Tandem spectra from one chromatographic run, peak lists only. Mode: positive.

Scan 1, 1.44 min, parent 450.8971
     Mass INTENSITY
  90.9770        70
 127.0864         4
 155.0818         3
 181.0724         5
 225.0357       100
 226.0387         9
 243.0470        17
 271.0409        46
 272.0443         3

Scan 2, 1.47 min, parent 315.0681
     Mass INTENSITY
 105.0339         6
 115.0858         6
 131.0029         4
 132.9879        17
 135.0033       100
 136.0044         6
 136.9310         8
 149.0590         5
 152.0574        11
 154.9414         8
 163.0604         6
 181.0709        43
 182.0771         5
 225.0405         7
 243.0445        14
 255.0376         5
 259.0642         4
 261.0569        23

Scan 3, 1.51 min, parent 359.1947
     Mass INTENSITY
  70.0652         9
 110.0715        32
 116.0696         6
 129.1021        18
 131.0017         9
 138.0664         7
 149.0135         5
 155.0830         5
 181.0721       100
 182.0777         4
 185.1046        11
 186.1233         7
 195.1137         4
 213.1259        10
 244.1306        10
 254.1608        10
 283.1746         6
 329.0785         4

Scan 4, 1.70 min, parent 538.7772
     Mass INTENSITY
  70.0650        15
 126.0555         9
 127.0870        91
 129.1018        16
 147.0755        11
 155.0814       100
 198.1230         8
 226.1187        36
 244.1294        34
 252.1349        13
 283.1414        12
 323.1721        10
 340.1638         9
 409.1800         8
 437.1802        10
 461.7408        35
 462.2388        17
 538.7766        13

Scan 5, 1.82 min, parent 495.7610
     Mass INTENSITY
  70.0664        18
 110.0724         7
 127.0865        94
 128.0918        10
 147.0741         7
 155.0815       100
 156.0856        11
 213.1228         8
 226.1195        12
 244.1294        41
 245.1380         7
 252.1326        15
 341.1808        34
 342.1882         7
 370.1931         7
 382.1849         7
 418.7213        23
 419.2268         8

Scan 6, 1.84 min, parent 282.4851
     Mass INTENSITY
  70.0670         6
  83.0609        10
  84.0465        11
 110.0714       100
 112.0873         7
 116.0680         5
 120.0826         6
 122.0727        14
 143.0814         5
 167.0947         8
 169.0620         8
 183.1002         8
 185.1043        23
 194.1300         7
 195.1125        18
 213.1240        14
 254.1620        11
 255.1637         6

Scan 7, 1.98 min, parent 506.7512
     Mass INTENSITY
  70.0661         6
 127.0866        38
 147.0752         5
 155.0817        31
 244.1310         6
 266.1108         3
 385.1900         7
 385.6922         5
 433.7264         3
 442.7206        41
 443.2195         9
 443.7262         4
 471.2360         5
 484.2388         7
 484.7413         5
 498.2354         9
 498.7390         5
 506.7502       100

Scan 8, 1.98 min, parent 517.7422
     Mass INTENSITY
  98.0603        10
 127.0862        12
 155.0825        21
 252.1358         6
 266.1091         7
 270.1434         8
 372.1628         7
 396.1826         9
 423.2266         9
 445.1965         7
 470.1956         9
 496.7294         6
 497.2328         6
 509.2290        27
 509.7266        16
 514.7332        19
 515.2322         9
 517.7411       100

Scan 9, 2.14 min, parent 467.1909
     Mass INTENSITY
  70.0666        32
 126.0539        20
 127.0869        89
 155.0818       100
 213.1235        36
 244.1313        24
 288.1163        52
 310.1746        29
 332.1339        25
 394.1553        33
 403.1637        43
 403.6613        21
 418.7220        20
 430.1708        22
 444.6794        64
 458.6778        62
 459.1784        25
 467.1918        41

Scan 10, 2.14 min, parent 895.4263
     Mass INTENSITY
 127.0863         3
 155.0816         7
 244.1292         9
 269.1597         3
 331.1615         5
 380.1938         5
 437.2168         3
 548.2484         3
 565.2735        12
 566.2783         3
 634.2930         6
 635.2853         6
 652.3044        20
 653.3069         7
 741.3529         6
 742.3519         3
 878.4032         3
 895.4272       100

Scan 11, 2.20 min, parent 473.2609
     Mass INTENSITY
  70.0654        39
  98.0604        44
 126.0548        61
 129.1023        49
 147.0774        49
 167.1178        23
 195.1131        37
 198.1250        25
 226.1197        60
 244.1296       100
 283.1422        22
 327.6820        29
 328.1821        23
 376.2063        40
 411.2375        42
 424.7336        28
 470.1979        39
 470.6998        28

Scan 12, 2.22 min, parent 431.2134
     Mass INTENSITY
  98.0609        33
 110.0728        33
 126.0566        39
 129.1013        32
 157.1015        31
 193.1340        21
 226.1146        21
 244.1255        33
 341.1758        28
 371.1592        28
 380.1792        31
 380.2246        23
 382.6820        21
 388.1944        29
 406.1823        23
 420.1923        42
 428.7109        26
 431.2177       100

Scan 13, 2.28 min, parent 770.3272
     Mass INTENSITY
 159.0770        64
 159.1132        24
 175.1184        21
 187.1073        25
 215.1017        25
 240.1343        45
 242.0750        17
 262.1532        14
 302.1323        29
 373.1725        34
 406.2017        19
 463.2244        46
 591.2823        41
 691.7936        14
 720.3262        32
 761.8380        21
 767.3875        23
 770.3289       100

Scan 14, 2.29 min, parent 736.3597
     Mass INTENSITY
 110.0714        18
 197.1031        12
 214.1304        11
 257.1245        11
 258.1095         9
 275.1343         6
 412.1938         6
 496.2621         6
 585.3015        10
 585.7996         8
 599.2969        10
 607.8091         7
 608.3123         5
 663.3238        12
 663.8257         9
 727.8483        13
 728.3499         9
 736.3589       100

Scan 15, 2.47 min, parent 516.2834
     Mass INTENSITY
  70.0654        38
 110.0706         9
 127.0863       100
 129.1021         8
 155.0807        78
 186.1232         9
 212.1384         9
 237.1352        10
 244.1286        14
 245.1125        70
 246.1166        10
 254.1594        16
 283.1758        28
 306.1918        14
 334.1881         9
 351.2147        12
 439.2458        13
 516.2835        26

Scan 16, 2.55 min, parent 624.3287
     Mass INTENSITY
 245.1116         4
 477.9875         4
 540.0032        11
 558.0146         4
 622.0255       100
 624.3200         4

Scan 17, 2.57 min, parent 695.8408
     Mass INTENSITY
  70.0651         5
 130.0491         4
 147.0759        20
 155.0810         4
 157.0962         4
 185.0913         6
 226.1172         3
 227.1018         6
 244.1282       100
 245.1307        14
 271.1502        14
 317.1594         4
 331.1596        18
 496.2586         6
 553.2811         9
 574.2783         4
 687.3321         3
 695.8393         9

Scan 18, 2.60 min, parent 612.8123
     Mass INTENSITY
  70.0652        18
 126.0540        16
 127.0861       100
 155.0806        95
 195.1116        11
 213.1233        22
 226.1176        16
 252.1087        10
 252.1342        27
 254.1588        14
 270.1445        13
 349.1862        10
 367.1945        12
 380.2264        11
 464.2482        15
 466.2748        32
 584.3024        10
 612.8123        62

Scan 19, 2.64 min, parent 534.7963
     Mass INTENSITY
  70.0658        18
  98.0605        13
 126.0553        27
 127.0870        76
 129.1025        14
 155.0819       100
 167.1185        12
 195.1133        24
 244.1300        36
 252.1347        23
 283.1773        29
 349.1877        11
 360.7065        10
 380.2300        47
 381.2331        11
 457.7588        11
 477.2827        17
 526.2992        15

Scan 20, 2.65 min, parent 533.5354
     Mass INTENSITY
  70.0657        17
  98.0604        12
 126.0553        27
 127.0870        77
 129.1025        14
 155.0819       100
 167.1185        12
 195.1134        26
 244.1297        38
 252.1349        24
 283.1772        31
 349.1876        12
 360.7066        12
 380.2302        50
 409.2326        10
 457.7588        12
 477.2830        19
 526.2985        15

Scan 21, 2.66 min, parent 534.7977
     Mass INTENSITY
  70.0659        21
  98.0606        14
 126.0555        28
 127.0873        78
 129.1028        17
 155.0822       100
 167.1189        13
 186.1249        11
 195.1138        26
 244.1307        38
 252.1356        23
 283.1780        33
 349.1886        11
 380.2314        49
 381.2338        11
 457.7602        11
 477.2836        17
 526.3003        15

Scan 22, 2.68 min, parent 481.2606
     Mass INTENSITY
  70.0660        29
 127.0873       100
 129.1031        33
 147.0769        15
 155.0823        86
 157.0979        20
 167.0821        16
 185.0928        16
 186.1250        28
 195.1138        10
 244.1306        61
 252.1355        18
 283.1780        67
 284.1810        10
 312.1800         9
 339.1681        10
 380.2309        86
 381.2336        19

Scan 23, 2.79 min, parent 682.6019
     Mass INTENSITY
  70.0651        14
  98.0597        12
 126.0540        27
 127.0858        66
 129.1015         9
 155.0804       100
 167.1169        12
 195.1116        22
 226.1175         8
 244.1277        13
 252.1331        26
 283.1754        15
 349.1846        15
 380.2267        21
 477.2773         9
 629.3336        15
 629.6672        16
 630.0018        10

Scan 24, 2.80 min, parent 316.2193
     Mass INTENSITY
  84.0815         6
  86.0955       100
  87.1006         6
  93.0449         4
  98.0621         4
 103.0375         6
 105.0324         5
 110.0701        42
 111.0728         5
 116.0686         8
 120.0785        12
 121.0826         6
 129.0997         7
 173.1282         6
 176.1164         4
 197.0980         6
 199.1797        26
 203.1391         8

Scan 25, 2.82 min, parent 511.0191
     Mass INTENSITY
  70.0645        73
  98.0589        35
 110.0695        19
 115.0858        28
 126.0535        50
 127.0847        96
 129.1013        33
 155.0807       100
 167.1174        29
 195.1097        58
 197.1007        22
 226.1167        34
 244.1248        69
 252.1314        37
 283.1722        31
 349.1815        23
 380.2236        40
 477.2692        21

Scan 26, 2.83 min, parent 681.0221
     Mass INTENSITY
  70.0648        18
  98.0585        13
 126.0536        27
 127.0852        73
 129.1007        13
 155.0796       100
 156.0828         9
 167.1152        15
 195.1110        23
 226.1158        10
 244.1254        13
 252.1308        24
 283.1730        15
 349.1830        11
 380.2227        23
 477.2741         9
 629.3311        13
 629.6655        14

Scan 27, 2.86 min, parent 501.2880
     Mass INTENSITY
  70.0650        35
  98.0595        25
 126.0544        38
 129.1009        48
 169.0966        25
 183.1475        75
 186.1225        55
 195.1115        35
 211.1418        28
 226.1168        27
 244.1273        97
 299.1693        55
 347.6952       100
 348.1963        46
 354.2110        71
 396.2207        67
 396.7220        34
 451.2621        61

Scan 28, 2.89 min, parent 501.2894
     Mass INTENSITY
  70.0651        45
  98.0599        25
 126.0542        40
 129.1020        42
 169.0965        30
 183.1481        87
 186.1229        54
 195.1125        27
 211.1421        29
 226.1175        29
 244.1281        94
 299.1700        55
 347.6955       100
 348.1968        45
 354.2112        72
 396.2220        64
 396.7216        33
 451.2640        63

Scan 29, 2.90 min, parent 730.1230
     Mass INTENSITY
  70.0654        13
  98.0597         9
 126.0543        18
 127.0859        42
 129.1015         6
 147.0756        22
 155.0807        60
 195.1118        13
 226.1176         8
 227.1013         6
 244.1280       100
 245.1306        12
 252.1326        18
 283.1752         9
 331.1597        15
 349.1855         9
 380.2259        14
 477.2783         7

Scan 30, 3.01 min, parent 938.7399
     Mass INTENSITY
 126.0549        20
 127.0877        60
 155.0824       100
 226.1206        57
 244.1315        17
 252.1362        31
 266.1150        18
 354.1806        24
 786.0934        21
 786.4251        40
 786.7583        25
 884.8059        27
 885.1426        33
 885.4759        29
 885.8119        17
 899.9714        29
 900.2239        23
 938.7406        80

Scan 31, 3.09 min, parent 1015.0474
     Mass INTENSITY
 127.0873        14
 155.0832        32
 156.0857         4
 226.1197         5
 244.1316        18
 252.1370        14
 349.1885         8
 451.2707         6
 548.3247        20
 549.3264         5
 694.3922         6
 791.4460        20
 792.4503        10
 937.5046        17
 938.0083        12
 938.5101        10
 939.0105         4
1015.0457       100

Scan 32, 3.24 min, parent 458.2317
     Mass INTENSITY
  86.0973        10
 119.0495         3
 135.1171         3
 136.0765       100
 137.0798        10
 162.0228         3
 165.0558         4
 182.0823         5
 249.1613        28
 250.1642         4
 295.1658         4

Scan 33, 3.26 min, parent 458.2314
     Mass INTENSITY
  86.0974        10
 119.0502         4
 136.0764       100
 137.0796        12
 165.0549         3
 182.0825         5
 249.1610        20

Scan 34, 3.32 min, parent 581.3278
     Mass INTENSITY
  70.0660        16
 195.1143         8
 197.1046        10
 213.1398         9
 214.1315        17
 247.1673        13
 261.1650        39
 279.1358       100
 280.1390        17
 295.6936         7
 299.2210         7
 309.6916        37
 310.1926        16
 327.2164        35
 328.2188         7
 358.2182        14
 424.2697         8
 529.3155         7

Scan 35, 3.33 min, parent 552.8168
     Mass INTENSITY
  70.0662        16
 136.0764         6
 170.1305        12
 184.1281        51
 195.1154         9
 225.1738         8
 233.1560        14
 242.1993        12
 266.1489         6
 270.1956        30
 279.1357       100
 280.1385        11
 281.1801        21
 329.7117         7
 335.2122         8
 363.2099         6
 367.2489        12
 529.3130        11

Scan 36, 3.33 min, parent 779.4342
     Mass INTENSITY
 169.1342         6
 197.1296         8
 227.1053        24
 229.1561        13
 244.1308         7
 279.1353        22
 327.1685         6
 336.1573        16
 339.2050        10
 355.1634       100
 356.1663        21
 357.2154         8
 551.2848        29
 552.2878        10
 583.3116        63
 584.3138        19
 776.3264         7
 779.4337        66

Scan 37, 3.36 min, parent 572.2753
     Mass INTENSITY
  86.0975         6
 136.0762        46
 146.0608        12
 182.0815         5
 187.1086         5
 188.0727         5
 191.0829        10
 205.0989         4
 226.1198        16
 233.0927        14
 249.1605         5
 250.1201       100
 251.1212        15
 261.0866         4
 278.1162        26
 295.1662         8
 391.1999        17
 392.2002         6

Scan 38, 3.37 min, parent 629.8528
     Mass INTENSITY
  70.0658        11
 247.1669        12
 253.1490         9
 261.1647        26
 279.1352       100
 280.1381        16
 295.6937        28
 296.1949        10
 301.6756        11
 309.6910        70
 310.1921        24
 311.1841        16
 344.2198        12
 358.2176        52
 358.7188        20
 406.7435        16
 424.2691        10
 544.2783        11

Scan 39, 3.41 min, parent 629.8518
     Mass INTENSITY
  70.0655         9
 247.1678        10
 261.1640        22
 279.1347       100
 280.1376        18
 295.6940        25
 301.6741         9
 309.6909        63
 310.1917        25
 311.1840        16
 344.2209        11
 358.2172        55
 358.7177        22
 406.7436        17
 407.2463         9
 424.2682        10
 544.2782        13
 629.8515        10

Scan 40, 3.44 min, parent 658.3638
     Mass INTENSITY
 169.0983        20
 266.1528        14
 279.1349       100
 280.1381        18
 323.1725        11
 324.2033        16
 330.1875        15
 338.2043        39
 338.7039        14
 368.2046        14
 386.7301        45
 387.2282        21
 394.2093        13
 421.2558        14
 435.2541        22
 453.2933        13
 481.2904        13
 544.2787        15

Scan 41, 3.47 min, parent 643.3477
     Mass INTENSITY
  70.0653         9
 136.0764        41
 155.0822         8
 229.1553        35
 233.1299        54
 234.1332         8
 252.1339         9
 261.1241        44
 262.1281         5
 286.1766        14
 383.2303        43
 384.2338        12
 387.2037         6
 415.1977         9
 480.2834       100
 481.2854        31
 640.8410         8
 643.3455        62

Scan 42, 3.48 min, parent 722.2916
     Mass INTENSITY
  86.0972         6
 133.0613        45
 136.0764       100
 137.0799        11
 185.0553         7
 213.0519        10
 221.0929         8
 230.0782        13
 231.0620        22
 248.0891        58
 249.1610        11
 251.1034        18
 277.1571        12
 279.0983        31
 336.1202        24
 393.1439        10
 411.1514        18
 422.1659         6

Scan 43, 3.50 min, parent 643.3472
     Mass INTENSITY
  70.0661        13
 136.0760        36
 137.0793         6
 155.0823        11
 229.1562        43
 233.1293        60
 234.1327         9
 252.1362        11
 261.1248        45
 286.1776        12
 383.2309        48
 384.2342         8
 415.1990        11
 480.2825       100
 481.2865        31
 640.8409         8
 641.3458        10
 643.3470        66

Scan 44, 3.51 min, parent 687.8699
     Mass INTENSITY
  70.0661         5
 155.0819         3
 229.1557        12
 252.1359         3
 268.1415         6
 286.1773         3
 309.6631         3
 383.2312         6
 434.2359         5
 434.7362         2
 480.2846        16
 481.2863         5
 496.7587         4
 497.2582         2
 618.3138         5
 631.3295         7
 631.8278         5
 687.8690       100

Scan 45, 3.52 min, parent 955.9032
     Mass INTENSITY
  86.0969        31
 167.0820        30
 185.0939        23
 219.1346       100
 254.1139        29
 256.1657        21
 266.1520        34
 284.1608        43
 397.2442        25
 426.2000        46
 502.2885        62
 503.2936        22
 555.2424        64
 589.3212        29
 670.2703        54
 671.2704        20
 769.3403        28
 770.3455        20

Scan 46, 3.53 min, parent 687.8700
     Mass INTENSITY
  70.0660         5
 229.1561        11
 252.1342         4
 268.1418         6
 286.1772         3
 358.1857         3
 383.2327         6
 434.2347         7
 434.7325         3
 480.2835        17
 481.2870         5
 496.7580         5
 497.2584         3
 573.7949         3
 618.3117         7
 631.3278         7
 631.8266         5
 687.8689       100

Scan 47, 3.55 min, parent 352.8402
     Mass INTENSITY
  70.0667        15
  84.0823         7
 110.0720       100
 111.0745         4
 112.0861         9
 120.0817        36
 152.0877         6
 167.0935         4
 179.0903         6
 197.1054        14
 207.1082         6
 208.0724         7
 225.0995        15
 241.1284         5
 251.1150         5
 277.1414         5
 326.1410         5
 345.1706         6

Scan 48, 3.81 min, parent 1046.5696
     Mass INTENSITY
 415.2354         5
 438.2360        22
 439.2377         4
 512.2879        11
 535.2885        52
 536.2913        14
 609.3407        11
 614.3317         5
 632.3425        41
 633.3459        14
 706.3943         4
 729.3943       100
 730.3969        43
 731.3993        10
 876.4634        14
 877.4646         6
 931.5043         6
1046.5687        83

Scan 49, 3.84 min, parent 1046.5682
     Mass INTENSITY
 341.1841         5
 415.2357         5
 438.2361        18
 439.2379         5
 512.2882         9
 535.2881        48
 536.2915        14
 609.3400        10
 614.3317         5
 632.3410        38
 633.3448        13
 729.3936       100
 730.3971        42
 731.4005        10
 876.4636        14
 877.4651         6
 931.5034         6
1046.5681        85

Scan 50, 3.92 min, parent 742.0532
     Mass INTENSITY
  70.0659        13
 127.0868        19
 155.0821        26
 173.0920       100
 217.1345        32
 230.1139        55
 245.1282        13
 302.1505        31
 323.1727        26
 474.2349        50
 573.7978        11
 664.8645        12
 678.8624        12
 700.3785        16
 700.8823        12
 714.3770        34
 714.8824        35
 715.3824        16

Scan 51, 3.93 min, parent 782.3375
     Mass INTENSITY
  70.0659         6
 129.1022         8
 133.0608        28
 136.0759       100
 137.0793         7
 213.0515         8
 230.0787        13
 231.0613        29
 248.0875        48
 251.1015        10
 279.1006        20
 377.6824         8
 411.1510        16
 510.2445         9
 618.7766        15
 619.2899         7
 657.3099        15
 728.8152         6

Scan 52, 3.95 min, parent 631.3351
     Mass INTENSITY
  70.0650        23
 120.0804        20
 126.0557        27
 155.0820        46
 195.1132        27
 250.1409        20
 279.1343        56
 298.1659       100
 302.1509        56
 346.6909        50
 373.2237        23
 376.1877        85
 395.2188        24
 401.2206        52
 473.2400        44
 498.2729        50
 570.2917        25
 595.3232        25

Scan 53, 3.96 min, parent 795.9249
     Mass INTENSITY
  70.0649         5
 166.0862         6
 212.1400         9
 226.1177         8
 263.1394       100
 264.1428        15
 295.1764         7
 323.1716        27
 324.1742         5
 411.7177         6
 468.2573         5
 474.2467        12
 552.3069         6
 585.3030        51
 586.3086        18
 664.8616         5
 725.3729         9
 795.9233         8

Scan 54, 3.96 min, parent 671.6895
     Mass INTENSITY
  70.0656        12
 115.0871         4
 126.0548         5
 212.1404        13
 226.1200         9
 252.1344         5
 263.1397       100
 264.1431        18
 295.1764         9
 323.1721        21
 496.7563         6
 573.7933        16
 574.2943        11
 585.3062         8
 622.3224         4
 664.8649        16
 665.3669        15
 665.8682         5

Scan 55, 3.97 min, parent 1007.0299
     Mass INTENSITY
  70.0647         1
 212.1406         1
 226.1176         1
 263.1397         4
 268.1411         1
 295.1762         1
 323.1719         2
 324.1734         1
 488.2523         1
 585.3047         7
 586.3071         2
 714.3795         1
 875.4609         1
 875.9662         1
 878.4276         1
 932.9974         1
 933.4945         1
1007.0298       100

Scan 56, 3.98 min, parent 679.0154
     Mass INTENSITY
  70.0660        14
 136.0775        10
 212.1385        10
 226.1189        10
 263.1396        93
 264.1419        14
 268.1426        11
 318.1696         8
 323.1698        11
 434.2349        11
 573.7914        13
 574.2939         8
 585.3055         9
 618.3080        11
 629.6567         8
 664.8668        10
 665.3693         9
 679.0153       100

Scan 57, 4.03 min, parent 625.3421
     Mass INTENSITY
  70.0658         4
 116.0711         5
 120.0810         6
 126.0553         4
 195.1137         4
 226.1185         4
 338.2010         4
 386.7273         4
 438.2350         4
 477.9897         6
 540.0063        11
 558.0168         5
 622.0289       100
 623.0316        25

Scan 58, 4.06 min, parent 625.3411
     Mass INTENSITY
 477.9896         5
 540.0053        13
 558.0168         5
 622.0284       100
 623.0306        27

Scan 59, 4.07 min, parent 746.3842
     Mass INTENSITY
  70.0661        16
 127.0865        12
 136.0756        45
 155.0827        28
 173.0926       100
 174.0949        13
 217.1316        27
 230.1139        84
 245.1298        14
 261.1233        15
 302.1514        19
 474.2355        53
 505.3117        12
 533.3084        25
 534.3080        12
 668.3747        16
 696.3703        43
 697.3716        20

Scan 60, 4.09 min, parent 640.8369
     Mass INTENSITY
  70.0654        10
 136.0756         9
 195.1125         5
 212.1388         5
 226.1191         7
 233.1289         8
 252.1346         4
 263.1393        77
 264.1418        13
 323.1708        14
 333.0626       100
 334.0651         9
 436.2545         5
 462.2712         6
 505.3140         9
 533.3074        15
 585.3020         9
 586.3069         4

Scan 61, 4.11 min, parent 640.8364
     Mass INTENSITY
  70.0656        12
 136.0761        10
 166.0872         6
 212.1408        10
 226.1174         9
 233.1289         9
 252.1331         6
 263.1388       100
 264.1416        19
 323.1714        19
 333.0622         8
 337.2224         5
 436.2549         6
 462.2687         8
 505.3131        12
 533.3082        22
 534.3115         7
 585.3012        15

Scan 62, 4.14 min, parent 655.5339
     Mass INTENSITY
  70.0647         5
 110.0717        15
 119.0487         7
 133.0602        18
 136.0753       100
 137.0786         6
 202.0821         5
 225.1004         6
 231.0577         6
 233.1261         8
 248.0880        16
 258.0991         7
 263.1360         7
 275.1252        13
 466.2170        11
 570.7963         9
 588.2778         9
 588.7801         5

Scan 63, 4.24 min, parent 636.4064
     Mass INTENSITY
  87.0456        11
  89.0611        74
 101.0617         8
 110.0708         5
 131.0733         7
 133.0876       100
 134.0903         8
 136.0779        19
 144.0776         5
 145.0881        12
 175.0975         5
 177.1148        46
 221.1409         8
 437.2440         8
 481.2661         7
 525.2937         9
 569.3165         8
 613.3508         6

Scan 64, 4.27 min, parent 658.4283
     Mass INTENSITY
  87.0463        11
  89.0621        62
 101.0624         7
 131.0737        10
 133.0896       100
 134.0920         9
 136.0798        21
 145.0893        12
 177.1165        41
 178.1199         5
 221.1437        10
 393.2180         7
 437.2451         7
 481.2740         6
 525.3011         9
 569.3311         8
 613.3528         7
 655.4036         6

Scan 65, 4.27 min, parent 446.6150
     Mass INTENSITY
  87.0474        15
  89.0619        72
 101.0622        10
 102.0711        12
 103.0419         9
 110.0741        18
 124.0849        10
 131.0739         9
 133.0892       100
 134.0928        10
 136.0811        22
 144.0813        20
 145.0889        11
 177.1160        44
 349.1910        14
 393.2206        18
 405.2188        17
 437.2419        37

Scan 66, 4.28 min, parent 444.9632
     Mass INTENSITY
  73.0309         8
  80.0557         9
  87.0472        23
  89.0628       100
 101.0627        12
 102.0719        17
 103.0425         5
 110.0733        14
 124.0850         7
 133.0890        95
 134.0913        11
 136.0799        24
 145.0904        22
 177.1175        35
 221.1040         6
 285.1449         7
 393.2184         7
 437.2458        15

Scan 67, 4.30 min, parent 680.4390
     Mass INTENSITY
  87.0452         9
  89.0620        56
 101.0620         6
 131.0725         9
 133.0886       100
 134.0914         8
 145.0884         8
 175.1002         6
 177.1158        44
 178.1185         4
 221.1429         6
 265.1710         5
 283.1840         5
 481.2739         4
 525.3008         7
 569.3248         8
 613.3527         8
 657.3802         5

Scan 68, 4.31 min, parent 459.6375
     Mass INTENSITY
  87.0471        13
  89.0619        72
  90.0660         7
  99.0465         6
 101.0618         8
 102.0682         7
 124.0831         8
 133.0890       100
 136.0778         6
 144.0805         7
 145.0881         6
 177.1161        45
 221.1447        10
 349.1897         9
 393.2165        14
 405.2195        12
 437.2464        19
 449.2436        12

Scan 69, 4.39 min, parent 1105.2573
     Mass INTENSITY
 279.1381        27
 376.1912        95
 377.1945        21
 473.2454       100
 474.2472        30
 570.2993        65
 571.3026        21
 667.3522        62
 668.3551        23
 714.3914        17
 817.7714        16
 818.1064        20
 818.4398        15
 850.4561        18
 861.4583        64
 862.4649        31
 875.4720        14
1105.2579        16

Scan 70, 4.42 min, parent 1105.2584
     Mass INTENSITY
 195.1147        13
 264.1744        13
 279.1381        24
 376.1913        91
 377.1945        20
 473.2443       100
 474.2489        23
 570.2996        57
 571.3025        18
 667.3538        64
 668.3565        20
 714.3911        19
 818.1020        17
 818.4402        21
 850.1277        12
 850.4540        15
 861.4615        58
 862.4639        25

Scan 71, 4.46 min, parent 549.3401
     Mass INTENSITY
  87.0466        10
  89.0616        91
 102.0691        11
 110.0730         6
 124.0828        11
 133.0882       100
 134.0907         6
 136.0781        31
 144.0801        11
 145.0883        10
 166.0932         8
 177.1155        39
 221.1423        13
 393.2131         7
 437.2417         9
 481.2685        16
 525.2932        19
 537.2935         7

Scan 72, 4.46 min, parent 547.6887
     Mass INTENSITY
  87.0462         6
  89.0613        61
 101.0615         6
 102.0680         7
 110.0730         6
 133.0881       100
 136.0788        23
 144.0794         9
 145.0876         8
 155.1010         9
 175.0988         6
 177.1151        25
 221.1414         7
 305.1597         6
 393.2175         7
 437.2391         8
 481.2717        13
 525.2947        12

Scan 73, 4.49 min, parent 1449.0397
     Mass INTENSITY
 341.1889         5
 420.2311         5
 438.2426        22
 439.2458         5
 535.2968        39
 536.2994        11
 614.3394        14
 615.3416         5
 632.3506        28
 633.3537         9
 729.4049       100
 730.4086        42
 731.4122        10
 876.4755        12
 877.4792         6
1259.0225         8
1259.3568         8
1259.6909         7

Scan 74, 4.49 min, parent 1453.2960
     Mass INTENSITY
 341.1884         5
 438.2423        23
 439.2452         7
 535.2969        40
 536.2994        13
 614.3400        15
 615.3423         6
 632.3509        27
 633.3542        11
 729.4050       100
 730.4087        48
 731.4102        13
 876.4763        12
 877.4780         7
1259.0228         6
1259.3551         8
1259.6903         7
1260.0254         6

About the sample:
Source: Homo sapiens
Instrument: maXis
Extract: methanol
Time: time point 9
Material: saliva
Data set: SEED - Saliva Metabolomics
